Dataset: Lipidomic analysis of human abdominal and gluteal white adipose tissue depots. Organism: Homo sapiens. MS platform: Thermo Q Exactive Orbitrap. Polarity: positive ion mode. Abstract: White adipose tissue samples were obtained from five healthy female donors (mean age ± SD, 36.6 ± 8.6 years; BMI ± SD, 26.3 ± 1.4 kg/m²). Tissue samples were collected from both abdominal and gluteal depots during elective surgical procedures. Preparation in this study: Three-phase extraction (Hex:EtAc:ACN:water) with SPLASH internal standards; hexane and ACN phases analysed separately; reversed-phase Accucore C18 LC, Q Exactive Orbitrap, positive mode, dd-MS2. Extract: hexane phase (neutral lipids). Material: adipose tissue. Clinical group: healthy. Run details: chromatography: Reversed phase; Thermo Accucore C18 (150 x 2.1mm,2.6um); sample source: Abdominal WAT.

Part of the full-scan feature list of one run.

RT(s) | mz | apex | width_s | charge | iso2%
1038 | 828.593 | 5.3e5 | 24 | 1 | -
1038 | 738.750 | 4.9e5 | 21 | - | -
1038 | 801.574 | 4.5e5 | 19 | - | -
1038 | 879.589 | 3.9e5 | 16 | - | -
1038 | 795.723 | 2.7e5 | 16 | - | -
1038 | 365.106 | 2.3e5 | 546 | - | -
1041 | 493.425 | 1.5e6 | 16 | 1 | -
1041 | 549.488 | 9.5e5 | 19 | 1 | -
1041 | 860.732 | 8.7e5 | 48 | - | -
1041 | 863.633 | 8.4e5 | 14 | - | -
1041 | 934.806 | 5.9e5 | 21 | 1 | 34
1041 | 601.520 | 4.9e5 | 21 | - | -
1041 | 790.593 | 4.7e5 | 21 | - | -
1041 | 721.636 | 2.7e5 | 19 | - | -
1041 | 573.489 | 2.5e5 | 11 | - | -
1041 | 857.716 | 2.3e5 | 73 | - | -
1041 | 824.732 | 2.3e5 | 19 | - | -
1041 | 527.435 | 1.5e5 | 410 | - | -
1043 | 495.442 | 1.4e6 | 13 | 1 | -
1043 | 465.394 | 1.3e6 | 19 | 1 | -
1043 | 808.702 | 1.0e6 | 24 | 1 | -
1043 | 547.473 | 7.2e5 | 13 | 1 | -
1043 | 802.578 | 3.7e5 | 13 | - | -
1043 | 821.729 | 3.2e5 | 34 | - | -
1043 | 618.349 | 3.0e5 | 104 | - | -
1043 | 775.559 | 2.5e5 | 16 | - | -
1043 | 314.147 | 2.2e5 | 358 | - | -
1046 | 519.441 | 1.1e6 | 16 | 1 | -
1046 | 782.687 | 7.9e5 | 13 | 1 | 26
1046 | 973.594 | 3.4e5 | 21 | - | -
1046 | 764.790 | 3.0e5 | 21 | - | -
1046 | 853.607 | 2.5e5 | 27 | - | -
1046 | 263.237 | 2.2e5 | 11 | - | -
1046 | 729.520 | 1.8e5 | 166 | - | -
1046 | 584.474 | 1.8e5 | 310 | - | -
1046 | 281.248 | 1.7e5 | 735 | - | -
1046 | 825.675 | 1.6e5 | 16 | - | -
1046 | 336.311 | 1.2e5 | 27 | - | -
1049 | 834.718 | 1.6e6 | 27 | 1 | -
1049 | 491.410 | 1.2e6 | 21 | 1 | -
1049 | 575.504 | 9.9e5 | 19 | 1 | -
1049 | 930.811 | 7.4e5 | 13 | 1 | -
1049 | 749.562 | 6.3e5 | 13 | - | -
1049 | 854.608 | 5.0e5 | 29 | 1 | -
1049 | 827.590 | 4.6e5 | 21 | - | -
1049 | 832.699 | 4.1e5 | 24 | - | -
1049 | 599.504 | 4.0e5 | 13 | - | -
1049 | 766.587 | 3.7e5 | 13 | - | -
1049 | 905.607 | 3.1e5 | 19 | - | -
1051 | 764.734 | 1.1e6 | 27 | 1 | -
1051 | 889.649 | 8.0e5 | 16 | - | -
1051 | 932.828 | 5.1e5 | 21 | 1 | -
1051 | 902.818 | 4.8e5 | 884 | - | -
1051 | 816.605 | 3.7e5 | 21 | - | -
1051 | 283.263 | 3.1e5 | 457 | - | -
1051 | 879.621 | 2.4e5 | 26 | - | -
1051 | 935.765 | 1.7e5 | 27 | - | -
1054 | 880.793 | 7.5e5 | 29 | 1 | -
1054 | 923.710 | 7.2e5 | 32 | - | -
1054 | 852.762 | 7.0e5 | 32 | 1 | -
1054 | 327.382 | 2.7e5 | 364 | - | -
1054 | 293.211 | 2.2e5 | 751 | - | -
1054 | 816.832 | 2.2e5 | 16 | - | -
1054 | 938.729 | 1.9e5 | 11 | - | -
1054 | 313.366 | 1.2e5 | 421 | - | -
1057 | 863.691 | 1.1e6 | 11 | 1 | 40
1057 | 909.752 | 9.7e5 | 16 | - | -
1057 | 908.749 | 6.0e5 | 11 | - | -
1057 | 847.749 | 3.1e5 | 37 | - | -
1057 | 906.641 | 2.8e5 | 32 | 1 | -
1059 | 906.810 | 1.2e6 | 29 | 1 | -
1059 | 916.671 | 2.0e5 | 11 | - | -
1059 | 379.252 | 1.8e5 | 37 | - | -
1059 | 833.703 | 1.8e5 | 19 | - | -
1064 | 1128.316 | 1.4e6 | 13 | - | -
1064 | 941.683 | 4.3e5 | 16 | 1 | -
1064 | 646.380 | 3.0e5 | 310 | - | -
1064 | 270.978 | 1.9e5 | 48 | - | -
1064 | 932.655 | 1.8e5 | 29 | - | -
1064 | 259.133 | 1.8e5 | 37 | - | -
1064 | 572.489 | 1.1e5 | 21 | - | -
1067 | 878.779 | 1.6e6 | 37 | 1 | -
1067 | 861.737 | 5.4e5 | 21 | - | -
1067 | 913.767 | 5.1e5 | 16 | - | -
1067 | 903.821 | 3.5e5 | 882 | - | -
1067 | 866.658 | 2.9e5 | 18 | - | -
1067 | 551.503 | 2.1e5 | 48 | - | -
1067 | 686.202 | 1.6e5 | 40 | - | -
1067 | 759.223 | 1.6e5 | 29 | - | -
1070 | 897.693 | 1.2e6 | 16 | 1 | -
1070 | 861.639 | 4.7e5 | 13 | - | -
1070 | 774.733 | 2.9e5 | 13 | - | -
1070 | 913.668 | 2.7e5 | 16 | 1 | -
1070 | 702.538 | 1.9e5 | 37 | - | -
1070 | 958.674 | 1.9e5 | 26 | - | -
1070 | 527.435 | 1.6e5 | 10 | - | -
1070 | 571.430 | 1.6e5 | 16 | - | -
1072 | 967.700 | 5.1e5 | 34 | 1 | -
1072 | 748.717 | 4.9e5 | 11 | - | -
1072 | 942.754 | 3.7e5 | 13 | - | -
